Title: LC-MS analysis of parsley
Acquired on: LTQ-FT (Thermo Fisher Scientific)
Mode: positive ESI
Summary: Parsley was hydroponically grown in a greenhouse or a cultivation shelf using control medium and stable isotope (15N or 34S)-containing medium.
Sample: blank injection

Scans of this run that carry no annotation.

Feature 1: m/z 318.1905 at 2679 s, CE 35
- mz:137.164 ab:63
- mz:154.935 ab:175
- mz:183.114 ab:70
- mz:222.904 ab:75
- mz:236.809 ab:312
- mz:243.987 ab:77
- mz:254.112 ab:91
- mz:255.096 ab:644
- mz:257.952 ab:72
- mz:262.255 ab:137
- mz:272.097 ab:203
- mz:273.093 ab:339
- mz:275.042 ab:87
- mz:277.159 ab:76
- mz:282.171 ab:188
- mz:283.215 ab:249
- mz:300.002 ab:1000
- mz:301.050 ab:501

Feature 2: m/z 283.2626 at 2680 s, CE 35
- mz:95.034 ab:142
- mz:97.021 ab:69
- mz:107.044 ab:46
- mz:109.015 ab:210
- mz:121.067 ab:128
- mz:122.925 ab:83
- mz:135.110 ab:104
- mz:149.150 ab:195
- mz:151.175 ab:79
- mz:155.014 ab:46
- mz:163.181 ab:63
- mz:165.053 ab:43
- mz:182.976 ab:57
- mz:191.206 ab:91
- mz:209.081 ab:129
- mz:237.032 ab:58
- mz:265.207 ab:1000
- mz:267.148 ab:64

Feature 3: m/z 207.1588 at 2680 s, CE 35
- mz:88.992 ab:210
- mz:133.051 ab:569
- mz:144.953 ab:323
- mz:151.070 ab:1000
- mz:189.048 ab:67

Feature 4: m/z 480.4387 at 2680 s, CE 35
- mz:180.148 ab:105
- mz:204.784 ab:94
- mz:303.859 ab:188
- mz:320.042 ab:83
- mz:322.380 ab:126
- mz:373.273 ab:105
- mz:381.119 ab:78
- mz:405.717 ab:78
- mz:407.092 ab:143
- mz:420.958 ab:326
- mz:433.018 ab:84
- mz:438.156 ab:67
- mz:440.066 ab:106
- mz:445.169 ab:209
- mz:462.216 ab:1000
- mz:462.872 ab:85
- mz:470.654 ab:94
- mz:471.309 ab:63

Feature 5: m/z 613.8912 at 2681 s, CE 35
- mz:252.789 ab:88
- mz:284.995 ab:103
- mz:313.015 ab:103
- mz:462.323 ab:170
- mz:482.309 ab:122
- mz:520.616 ab:214
- mz:553.029 ab:55
- mz:578.103 ab:55
- mz:584.990 ab:52
- mz:586.896 ab:50
- mz:595.274 ab:1000
- mz:597.080 ab:85

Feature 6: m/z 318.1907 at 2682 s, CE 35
- mz:97.010 ab:145
- mz:156.937 ab:283
- mz:177.196 ab:144
- mz:219.044 ab:172
- mz:225.111 ab:276
- mz:237.011 ab:273
- mz:240.969 ab:147
- mz:243.103 ab:159
- mz:254.848 ab:938
- mz:257.015 ab:212
- mz:259.019 ab:187
- mz:262.109 ab:257
- mz:272.939 ab:788
- mz:276.938 ab:418
- mz:283.301 ab:295
- mz:299.703 ab:1000
- mz:301.131 ab:864
- mz:305.753 ab:173

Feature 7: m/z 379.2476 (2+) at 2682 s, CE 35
- mz:361.261 ab:43
- mz:362.229 ab:121
- mz:370.727 ab:1000

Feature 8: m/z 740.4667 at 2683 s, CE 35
- mz:265.062 ab:42
- mz:353.329 ab:145
- mz:502.946 ab:47
- mz:616.910 ab:56
- mz:635.404 ab:54
- mz:719.114 ab:53
- mz:722.126 ab:72
- mz:723.269 ab:1000

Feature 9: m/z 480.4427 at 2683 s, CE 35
- mz:213.238 ab:223
- mz:224.117 ab:158
- mz:237.948 ab:278
- mz:266.320 ab:539
- mz:349.316 ab:103
- mz:381.157 ab:125
- mz:390.779 ab:259
- mz:400.466 ab:191
- mz:417.059 ab:808
- mz:419.850 ab:137
- mz:431.058 ab:348
- mz:436.779 ab:702
- mz:438.469 ab:376
- mz:439.272 ab:745
- mz:454.796 ab:103
- mz:462.137 ab:1000
- mz:463.252 ab:523

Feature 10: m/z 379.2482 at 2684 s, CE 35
- mz:362.190 ab:156
- mz:370.718 ab:1000

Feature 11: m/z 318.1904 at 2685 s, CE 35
- mz:136.993 ab:109
- mz:141.009 ab:101
- mz:170.012 ab:90
- mz:214.881 ab:116
- mz:235.958 ab:91
- mz:237.096 ab:262
- mz:250.960 ab:160
- mz:255.024 ab:837
- mz:256.894 ab:126
- mz:258.224 ab:118
- mz:259.216 ab:262
- mz:261.881 ab:636
- mz:272.940 ab:452
- mz:276.872 ab:143
- mz:282.861 ab:807
- mz:290.033 ab:129
- mz:299.856 ab:1000
- mz:301.297 ab:743

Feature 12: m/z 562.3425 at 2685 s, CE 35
- mz:545.162 ab:1000
- mz:546.096 ab:42
